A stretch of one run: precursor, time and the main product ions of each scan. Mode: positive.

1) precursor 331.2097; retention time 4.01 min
```text
331.2098 ... 100%
260.9224 ... 12%
329.1972 ... 11%
269.9253 ... 11%
290.9004 ... 5%
261.9248 ... 5%
270.9370 ... 4%
```

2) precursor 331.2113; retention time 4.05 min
```text
331.2099 ... 100%
329.1929 ... 22%
260.9233 ... 18%
269.9266 ... 14%
278.9351 ... 6%
251.9180 ... 5%
```

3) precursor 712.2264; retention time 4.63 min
```text
129.1059 ... 100%
244.1318 ... 16%
84.0863 ... 13%
240.1365 ... 13%
106.0551 ... 12%
130.1083 ... 12%
226.1213 ... 11%
216.1368 ... 11%
86.1025 ... 9%
102.0602 ... 9%
```

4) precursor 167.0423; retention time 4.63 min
```text
84.9651 ... 100%
102.9753 ... 13%
142.9888 ... 11%
120.9847 ... 5%
```

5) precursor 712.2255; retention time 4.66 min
```text
129.1062 ... 100%
84.0862 ... 27%
216.1369 ... 20%
240.1364 ... 20%
226.1220 ... 20%
102.0593 ... 18%
106.0531 ... 16%
86.1022 ... 15%
244.1333 ... 15%
213.0871 ... 14%
```

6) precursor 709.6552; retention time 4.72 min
```text
129.1065 ... 100%
84.0856 ... 26%
226.1218 ... 16%
240.1387 ... 16%
244.1327 ... 14%
86.1015 ... 12%
106.0547 ... 11%
215.1405 ... 10%
585.2615 ... 10%
102.0569 ... 9%
```

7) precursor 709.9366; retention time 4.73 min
```text
129.1069 ... 100%
102.0597 ... 18%
84.0857 ... 16%
213.0913 ... 15%
226.1216 ... 15%
244.1328 ... 13%
86.1004 ... 12%
106.0542 ... 11%
217.0829 ... 10%
240.1374 ... 9%
```

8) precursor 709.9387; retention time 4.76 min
```text
129.1057 ... 100%
226.1223 ... 19%
102.0600 ... 19%
84.0857 ... 18%
213.0882 ... 14%
240.1321 ... 14%
217.0874 ... 12%
183.1522 ... 12%
244.1317 ... 10%
187.0785 ... 9%
```

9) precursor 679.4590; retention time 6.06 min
```text
679.4590 ... 100%
129.1052 ... 3%
```

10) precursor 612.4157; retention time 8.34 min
```text
612.4135 ... 100%
117.0939 ... 5%
184.8906 ... 4%
```

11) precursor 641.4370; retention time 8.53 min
```text
641.4349 ... 100%
117.0952 ... 11%
460.8121 ... 5%
```

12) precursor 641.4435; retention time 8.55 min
```text
641.4362 ... 100%
233.1783 ... 4%
```

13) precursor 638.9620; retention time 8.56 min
```text
117.0958 ... 100%
175.1400 ... 92%
```

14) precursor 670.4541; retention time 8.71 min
```text
670.4567 ... 100%
117.0954 ... 7%
545.3742 ... 6%
```

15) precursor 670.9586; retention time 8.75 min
```text
670.9570 ... 100%
117.0970 ... 9%
669.4467 ... 8%
545.3638 ... 5%
```

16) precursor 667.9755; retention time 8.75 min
```text
175.1364 ... 100%
186.1250 ... 63%
117.0946 ... 47%
```

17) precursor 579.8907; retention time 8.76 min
```text
87.0482 ... 100%
```

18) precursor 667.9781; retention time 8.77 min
```text
117.0933 ... 100%
```

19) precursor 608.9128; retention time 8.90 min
```text
87.0487 ... 100%
588.3835 ... 22%
588.8897 ... 17%
117.0924 ... 15%
```

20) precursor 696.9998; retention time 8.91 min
```text
117.0965 ... 100%
175.1319 ... 73%
233.1740 ... 35%
```

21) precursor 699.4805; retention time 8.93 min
```text
699.4772 ... 100%
117.0938 ... 7%
175.1371 ... 6%
291.2175 ... 4%
233.1790 ... 4%
186.1262 ... 3%
```

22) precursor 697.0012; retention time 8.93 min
```text
117.0951 ... 100%
175.1363 ... 78%
```

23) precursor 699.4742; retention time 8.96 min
```text
699.4781 ... 100%
117.0949 ... 7%
233.1757 ... 5%
389.2503 ... 4%
520.7692 ... 4%
175.1366 ... 4%
```

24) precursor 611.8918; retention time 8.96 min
```text
611.8904 ... 100%
87.0495 ... 29%
588.8889 ... 13%
```

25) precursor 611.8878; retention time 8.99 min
```text
611.8903 ... 100%
87.0484 ... 18%
588.3895 ... 13%
203.1294 ... 12%
588.8906 ... 9%
355.0715 ... 8%
```

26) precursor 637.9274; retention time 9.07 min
```text
87.0484 ... 100%
635.1511 ... 27%
617.4087 ... 27%
617.9023 ... 21%
636.1430 ... 21%
203.1328 ... 16%
```

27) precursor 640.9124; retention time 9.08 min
```text
640.9101 ... 100%
87.0489 ... 14%
617.4076 ... 11%
617.9029 ... 8%
618.4093 ... 5%
341.1964 ... 5%
```

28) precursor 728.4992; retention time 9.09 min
```text
728.4996 ... 100%
184.0778 ... 11%
117.0959 ... 11%
175.1337 ... 9%
233.1759 ... 4%
389.2491 ... 4%
176.1416 ... 4%
186.1273 ... 4%
87.0478 ... 4%
```

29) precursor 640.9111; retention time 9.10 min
```text
640.9116 ... 100%
87.0493 ... 24%
617.4084 ... 9%
617.9035 ... 6%
203.1309 ... 6%
515.3209 ... 5%
341.1973 ... 4%
618.4002 ... 4%
```

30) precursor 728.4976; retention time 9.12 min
```text
728.4982 ... 100%
117.0937 ... 6%
175.1379 ... 5%
186.1326 ... 4%
184.8932 ... 3%
184.0772 ... 3%
```

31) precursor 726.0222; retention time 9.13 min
```text
117.0944 ... 100%
175.1363 ... 66%
```

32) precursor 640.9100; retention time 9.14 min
```text
640.9105 ... 100%
87.0500 ... 32%
617.3952 ... 8%
203.1324 ... 7%
617.9081 ... 5%
```

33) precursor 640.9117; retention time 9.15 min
```text
640.9103 ... 100%
87.0488 ... 22%
617.4127 ... 14%
117.0926 ... 5%
```

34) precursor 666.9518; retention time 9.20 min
```text
87.0494 ... 100%
646.9272 ... 22%
261.1721 ... 21%
646.4235 ... 20%
203.1294 ... 19%
200.1262 ... 15%
81.0355 ... 14%
```

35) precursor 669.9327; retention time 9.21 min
```text
669.9300 ... 100%
87.0499 ... 32%
203.1301 ... 8%
646.4341 ... 7%
646.9344 ... 7%
184.8912 ... 6%
```

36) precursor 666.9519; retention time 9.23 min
```text
87.0498 ... 100%
646.4311 ... 30%
261.1714 ... 15%
203.1301 ... 13%
475.2917 ... 11%
184.8910 ... 11%
117.0952 ... 10%
81.0365 ... 10%
533.3293 ... 10%
233.1786 ... 10%
```

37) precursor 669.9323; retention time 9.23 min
```text
669.9338 ... 100%
87.0490 ... 35%
646.4255 ... 10%
646.9410 ... 6%
203.1322 ... 5%
99.0856 ... 5%
417.2452 ... 5%
```

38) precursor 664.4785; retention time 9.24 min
```text
87.0495 ... 100%
203.1314 ... 19%
646.4196 ... 9%
475.2850 ... 9%
```

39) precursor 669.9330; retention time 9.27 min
```text
669.9365 ... 100%
87.0501 ... 38%
646.4271 ... 11%
203.1341 ... 5%
261.1707 ... 3%
```

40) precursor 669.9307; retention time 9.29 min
```text
669.9325 ... 100%
87.0491 ... 26%
646.4276 ... 7%
261.1761 ... 5%
646.9200 ... 4%
341.1914 ... 4%
533.3257 ... 3%
```

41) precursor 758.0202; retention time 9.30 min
```text
184.0756 ... 100%
758.0216 ... 86%
756.5084 ... 13%
573.4789 ... 5%
185.0765 ... 5%
175.1365 ... 5%
125.0036 ... 5%
146.9836 ... 5%
186.1250 ... 5%
117.0959 ... 4%
```

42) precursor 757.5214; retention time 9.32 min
```text
757.5220 ... 100%
184.0762 ... 90%
175.1362 ... 12%
146.9855 ... 11%
117.0952 ... 8%
233.1785 ... 6%
255.1592 ... 5%
186.1267 ... 5%
115.0805 ... 4%
697.4810 ... 4%
```

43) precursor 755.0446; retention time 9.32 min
```text
184.0763 ... 100%
117.0958 ... 60%
146.9847 ... 60%
175.1354 ... 55%
81.0389 ... 28%
573.4862 ... 21%
669.9432 ... 21%
```

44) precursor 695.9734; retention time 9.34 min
```text
87.0493 ... 100%
203.1286 ... 18%
175.1351 ... 18%
115.0801 ... 17%
675.4540 ... 13%
```

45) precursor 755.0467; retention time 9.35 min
```text
184.0774 ... 100%
117.0959 ... 40%
175.1366 ... 35%
186.1255 ... 28%
697.4742 ... 27%
146.9865 ... 25%
573.4997 ... 20%
115.0789 ... 18%
87.0491 ... 16%
```

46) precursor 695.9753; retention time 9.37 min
```text
87.0487 ... 100%
203.1317 ... 26%
675.4461 ... 18%
117.0956 ... 14%
675.9520 ... 13%
261.1704 ... 13%
399.2370 ... 11%
319.2151 ... 10%
518.0304 ... 10%
693.4590 ... 9%
```

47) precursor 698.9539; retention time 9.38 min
```text
698.9551 ... 100%
87.0495 ... 20%
675.4553 ... 7%
203.1318 ... 5%
675.9470 ... 4%
261.1685 ... 3%
533.3324 ... 3%
200.1319 ... 3%
341.2149 ... 3%
```

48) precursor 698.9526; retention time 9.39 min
```text
698.9553 ... 100%
87.0488 ... 18%
675.9581 ... 5%
417.2474 ... 4%
203.1277 ... 3%
533.3295 ... 3%
675.4420 ... 3%
359.1997 ... 3%
88.0538 ... 3%
676.9556 ... 3%
```

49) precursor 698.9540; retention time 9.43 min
```text
698.9518 ... 100%
87.0491 ... 17%
203.1307 ... 8%
675.4407 ... 5%
675.9445 ... 5%
145.0913 ... 3%
341.1897 ... 3%
200.1268 ... 3%
533.3265 ... 3%
417.2418 ... 2%
```

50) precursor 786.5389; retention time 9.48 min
```text
786.5424 ... 100%
184.0757 ... 62%
117.0948 ... 8%
175.1354 ... 7%
185.0804 ... 7%
783.5263 ... 6%
87.0499 ... 5%
233.1767 ... 4%
782.8632 ... 4%
291.2158 ... 4%
```

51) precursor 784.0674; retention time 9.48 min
```text
184.0756 ... 100%
117.0949 ... 35%
175.1357 ... 34%
782.5635 ... 24%
233.1749 ... 19%
599.5001 ... 11%
186.1260 ... 11%
723.4963 ... 11%
146.9846 ... 10%
234.1838 ... 9%
```

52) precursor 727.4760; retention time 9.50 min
```text
727.4724 ... 100%
87.0491 ... 21%
704.4710 ... 5%
203.1293 ... 4%
258.1629 ... 3%
704.9704 ... 3%
417.2470 ... 3%
341.1986 ... 2%
707.4523 ... 2%
200.1248 ... 2%
```

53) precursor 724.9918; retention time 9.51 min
```text
87.0495 ... 100%
203.1311 ... 41%
704.9693 ... 20%
704.4670 ... 20%
117.0945 ... 15%
145.0889 ... 15%
261.1690 ... 13%
200.1219 ... 12%
233.1778 ... 12%
475.2865 ... 12%
```

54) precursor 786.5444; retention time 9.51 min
```text
786.5399 ... 100%
184.0766 ... 59%
117.0960 ... 10%
175.1350 ... 9%
87.0501 ... 6%
186.1276 ... 6%
185.0783 ... 6%
783.1962 ... 5%
284.8164 ... 4%
784.5771 ... 4%
```

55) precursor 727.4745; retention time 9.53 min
```text
727.4725 ... 100%
87.0492 ... 25%
203.1304 ... 9%
417.2484 ... 3%
704.4690 ... 3%
145.0889 ... 3%
200.1251 ... 3%
591.3803 ... 3%
261.1710 ... 3%
705.4788 ... 3%
```

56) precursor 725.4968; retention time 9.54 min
```text
87.0493 ... 100%
704.4734 ... 21%
203.1285 ... 21%
261.1699 ... 17%
704.9776 ... 17%
175.1371 ... 15%
200.1243 ... 13%
475.2852 ... 10%
533.3276 ... 8%
705.4885 ... 8%
```

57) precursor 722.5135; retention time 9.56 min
```text
87.0493 ... 100%
203.1314 ... 19%
200.1242 ... 16%
704.4744 ... 15%
117.0938 ... 13%
261.1724 ... 11%
115.0799 ... 9%
229.1432 ... 8%
417.2403 ... 8%
145.0887 ... 8%
```

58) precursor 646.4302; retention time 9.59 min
```text
646.4295 ... 100%
157.1258 ... 14%
623.4199 ... 8%
624.4319 ... 6%
184.8923 ... 6%
623.9338 ... 5%
```

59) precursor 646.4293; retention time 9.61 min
```text
646.4263 ... 100%
157.1262 ... 8%
623.9209 ... 6%
623.4210 ... 4%
```

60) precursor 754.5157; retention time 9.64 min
```text
87.0487 ... 100%
203.1279 ... 26%
261.1707 ... 15%
146.9838 ... 12%
733.4872 ... 12%
145.0871 ... 10%
117.0955 ... 7%
341.1997 ... 6%
229.1445 ... 6%
137.1063 ... 6%
```

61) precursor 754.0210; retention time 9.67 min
```text
87.0492 ... 100%
203.1323 ... 25%
117.0950 ... 14%
261.1715 ... 13%
200.1261 ... 9%
145.0904 ... 8%
175.1360 ... 8%
146.9844 ... 8%
233.1797 ... 8%
319.2133 ... 7%
```

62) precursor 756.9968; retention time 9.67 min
```text
756.9968 ... 100%
184.0764 ... 25%
87.0493 ... 23%
203.1298 ... 8%
229.1480 ... 3%
733.9871 ... 3%
99.0856 ... 3%
200.1265 ... 3%
117.0970 ... 3%
591.3657 ... 2%
```

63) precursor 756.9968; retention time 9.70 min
```text
756.9942 ... 100%
87.0488 ... 32%
184.0764 ... 26%
733.4908 ... 8%
203.1298 ... 7%
200.1273 ... 6%
417.2453 ... 5%
341.1937 ... 4%
733.9898 ... 3%
229.1446 ... 3%
```

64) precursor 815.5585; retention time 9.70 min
```text
815.5615 ... 100%
184.0755 ... 32%
117.0942 ... 12%
175.1359 ... 12%
233.1764 ... 5%
679.4616 ... 5%
186.1277 ... 5%
291.2158 ... 4%
563.3903 ... 4%
313.2018 ... 3%
```

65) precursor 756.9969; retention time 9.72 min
```text
756.9963 ... 100%
87.0494 ... 32%
184.0771 ... 15%
203.1298 ... 7%
200.1249 ... 5%
733.4860 ... 5%
261.1698 ... 4%
81.0355 ... 4%
417.2440 ... 3%
591.3672 ... 3%
```

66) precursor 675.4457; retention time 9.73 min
```text
675.4471 ... 100%
157.1259 ... 15%
87.0498 ... 8%
652.4374 ... 7%
99.0848 ... 5%
```

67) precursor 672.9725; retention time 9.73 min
```text
669.9351 ... 100%
157.1268 ... 81%
669.4314 ... 77%
670.4391 ... 46%
670.9340 ... 32%
647.4196 ... 16%
```

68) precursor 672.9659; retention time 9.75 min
```text
669.4309 ... 100%
669.9336 ... 68%
670.4363 ... 50%
157.1261 ... 25%
87.0480 ... 19%
99.0845 ... 18%
670.9423 ... 17%
671.4557 ... 14%
158.1310 ... 14%
652.4528 ... 13%
```

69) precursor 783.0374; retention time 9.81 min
```text
87.0493 ... 100%
203.1300 ... 54%
117.0961 ... 43%
145.0888 ... 22%
261.1701 ... 21%
233.1784 ... 17%
184.0765 ... 17%
319.2115 ... 15%
200.1220 ... 14%
81.0361 ... 13%
```

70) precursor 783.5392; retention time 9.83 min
```text
87.0492 ... 100%
203.1297 ... 19%
117.0952 ... 16%
184.0785 ... 14%
783.5308 ... 13%
261.1735 ... 12%
175.1351 ... 10%
762.5133 ... 9%
200.1251 ... 9%
763.0176 ... 9%
```

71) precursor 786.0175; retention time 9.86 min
```text
786.0181 ... 100%
87.0495 ... 24%
203.1294 ... 8%
145.0901 ... 5%
783.5320 ... 5%
184.0762 ... 4%
200.1247 ... 4%
783.1921 ... 4%
782.8596 ... 3%
783.0301 ... 3%
```

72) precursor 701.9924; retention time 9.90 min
```text
698.4525 ... 100%
698.9522 ... 71%
157.1262 ... 47%
699.4564 ... 42%
699.9664 ... 29%
99.0863 ... 13%
226.9517 ... 12%
158.1293 ... 12%
184.8871 ... 12%
273.2068 ... 11%
```

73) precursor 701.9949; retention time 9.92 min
```text
698.9492 ... 100%
698.4532 ... 69%
699.4545 ... 55%
157.1259 ... 48%
226.9504 ... 29%
699.9559 ... 27%
175.1377 ... 25%
99.0847 ... 20%
115.0836 ... 18%
117.0959 ... 16%
```

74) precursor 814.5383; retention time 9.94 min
```text
814.5362 ... 100%
87.0490 ... 19%
203.1327 ... 5%
200.1241 ... 4%
261.1740 ... 4%
117.0951 ... 3%
319.2145 ... 3%
184.0776 ... 3%
812.5565 ... 3%
145.0895 ... 2%
```

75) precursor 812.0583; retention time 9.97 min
```text
87.0493 ... 100%
203.1298 ... 31%
261.1732 ... 24%
175.1364 ... 17%
88.0523 ... 14%
791.5378 ... 12%
229.1418 ... 11%
341.1903 ... 10%
145.0893 ... 10%
117.0947 ... 9%
```

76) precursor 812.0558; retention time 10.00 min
```text
87.0494 ... 100%
203.1310 ... 30%
145.0895 ... 22%
117.0954 ... 18%
175.1371 ... 10%
261.1692 ... 9%
475.2911 ... 9%
229.1452 ... 9%
200.1260 ... 9%
157.1245 ... 8%
```

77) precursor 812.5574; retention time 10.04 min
```text
87.0491 ... 100%
117.0959 ... 37%
203.1297 ... 36%
261.1711 ... 27%
200.1254 ... 24%
175.1323 ... 19%
184.0744 ... 15%
417.2403 ... 11%
233.1833 ... 11%
812.5681 ... 11%
```

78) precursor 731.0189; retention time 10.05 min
```text
727.9760 ... 100%
727.4769 ... 68%
157.1260 ... 55%
728.9771 ... 43%
728.4775 ... 39%
184.0741 ... 23%
215.1657 ... 19%
87.0490 ... 17%
117.0924 ... 17%
99.0870 ... 14%
```

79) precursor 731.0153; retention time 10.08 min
```text
727.9734 ... 100%
727.4749 ... 66%
157.1268 ... 38%
728.4768 ... 34%
87.0485 ... 17%
184.0785 ... 14%
99.0851 ... 13%
729.4910 ... 11%
233.1808 ... 10%
215.1716 ... 9%
```

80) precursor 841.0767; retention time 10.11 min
```text
87.0492 ... 100%
203.1311 ... 51%
261.1729 ... 19%
117.0960 ... 18%
145.0898 ... 15%
319.2133 ... 13%
175.1339 ... 12%
533.3307 ... 12%
417.2414 ... 12%
81.0390 ... 10%
```

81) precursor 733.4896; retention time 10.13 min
```text
733.4893 ... 100%
157.1248 ... 13%
730.5046 ... 6%
429.2850 ... 6%
87.0485 ... 6%
158.1312 ... 5%
184.0788 ... 5%
175.1359 ... 4%
```

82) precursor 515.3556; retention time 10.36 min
```text
515.3547 ... 100%
262.8658 ... 11%
90.9818 ... 6%
```

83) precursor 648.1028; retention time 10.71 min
```text
648.1013 ... 100%
646.4269 ... 23%
115.0808 ... 10%
87.0459 ... 6%
175.1365 ... 5%
226.9540 ... 5%
517.3560 ... 4%
```

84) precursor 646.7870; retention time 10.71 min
```text
87.0486 ... 100%
233.1767 ... 59%
117.0939 ... 55%
644.3782 ... 50%
186.1297 ... 50%
389.2470 ... 49%
```

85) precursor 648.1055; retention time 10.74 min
```text
648.1078 ... 100%
646.4280 ... 20%
87.0496 ... 14%
226.9545 ... 6%
233.1772 ... 6%
```

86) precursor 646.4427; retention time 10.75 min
```text
175.1357 ... 100%
117.0949 ... 95%
481.3127 ... 73%
87.0504 ... 66%
```

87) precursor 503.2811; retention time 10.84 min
```text
503.2801 ... 100%
457.2796 ... 15%
501.3419 ... 14%
184.8908 ... 6%
458.2881 ... 6%
322.8715 ... 5%
300.8896 ... 5%
```

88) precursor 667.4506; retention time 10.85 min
```text
667.4513 ... 100%
87.0495 ... 21%
226.9533 ... 15%
158.9656 ... 10%
117.0944 ... 7%
175.1342 ... 7%
186.1259 ... 7%
505.3402 ... 6%
646.9236 ... 5%
233.1745 ... 5%
```

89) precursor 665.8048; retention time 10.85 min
```text
226.9522 ... 100%
87.0496 ... 91%
663.4235 ... 46%
158.9689 ... 32%
117.0948 ... 31%
115.0762 ... 29%
175.1364 ... 29%
186.1268 ... 29%
90.9805 ... 28%
487.3204 ... 28%
```

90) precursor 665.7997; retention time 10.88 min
```text
226.9545 ... 100%
87.0487 ... 57%
158.9694 ... 44%
117.0968 ... 35%
663.4005 ... 32%
203.1284 ... 29%
651.7690 ... 28%
663.4476 ... 28%
175.1329 ... 23%
136.0666 ... 22%
```

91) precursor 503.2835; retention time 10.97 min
```text
503.2827 ... 100%
457.2777 ... 14%
501.3742 ... 11%
399.2350 ... 6%
501.3018 ... 5%
163.0000 ... 4%
322.8636 ... 4%
```

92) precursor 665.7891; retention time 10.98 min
```text
87.0489 ... 100%
226.9537 ... 43%
652.1047 ... 29%
158.9674 ... 27%
175.1332 ... 23%
203.1294 ... 22%
475.2845 ... 22%
90.9838 ... 19%
646.4164 ... 19%
663.4257 ... 19%
```

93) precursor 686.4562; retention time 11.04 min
```text
686.4561 ... 100%
87.0498 ... 24%
684.4628 ... 8%
117.0971 ... 8%
175.1412 ... 8%
203.1285 ... 8%
226.9547 ... 6%
670.7818 ... 6%
88.0529 ... 5%
158.9651 ... 5%
```

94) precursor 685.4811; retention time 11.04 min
```text
87.0496 ... 100%
216.9267 ... 50%
117.0935 ... 49%
670.7754 ... 31%
671.1144 ... 28%
175.1341 ... 26%
389.2547 ... 26%
203.1291 ... 24%
671.4622 ... 23%
667.4562 ... 22%
```

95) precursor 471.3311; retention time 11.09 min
```text
471.3298 ... 100%
135.0075 ... 8%
469.3137 ... 4%
```

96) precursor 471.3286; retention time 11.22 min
```text
471.3283 ... 100%
135.0078 ... 5%
469.3102 ... 5%
```

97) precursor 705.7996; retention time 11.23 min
```text
705.8019 ... 100%
87.0498 ... 19%
226.9520 ... 13%
203.1297 ... 11%
690.1311 ... 6%
686.4556 ... 5%
117.0940 ... 4%
200.1231 ... 4%
```

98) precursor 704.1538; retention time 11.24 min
```text
87.0491 ... 100%
226.9536 ... 48%
117.0943 ... 35%
175.1385 ... 30%
690.1258 ... 29%
533.3318 ... 27%
690.4749 ... 27%
203.1273 ... 26%
157.1250 ... 21%
452.7873 ... 20%
```

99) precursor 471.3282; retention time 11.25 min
```text
471.3300 ... 100%
469.3091 ... 4%
```

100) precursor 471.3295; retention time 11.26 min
```text
471.3314 ... 100%
469.3946 ... 5%
```

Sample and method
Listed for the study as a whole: Mus musculus, Trypanosoma cruzi
Acquired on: impact
This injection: method: LC-MS C18 positive ESI, maXis Impact
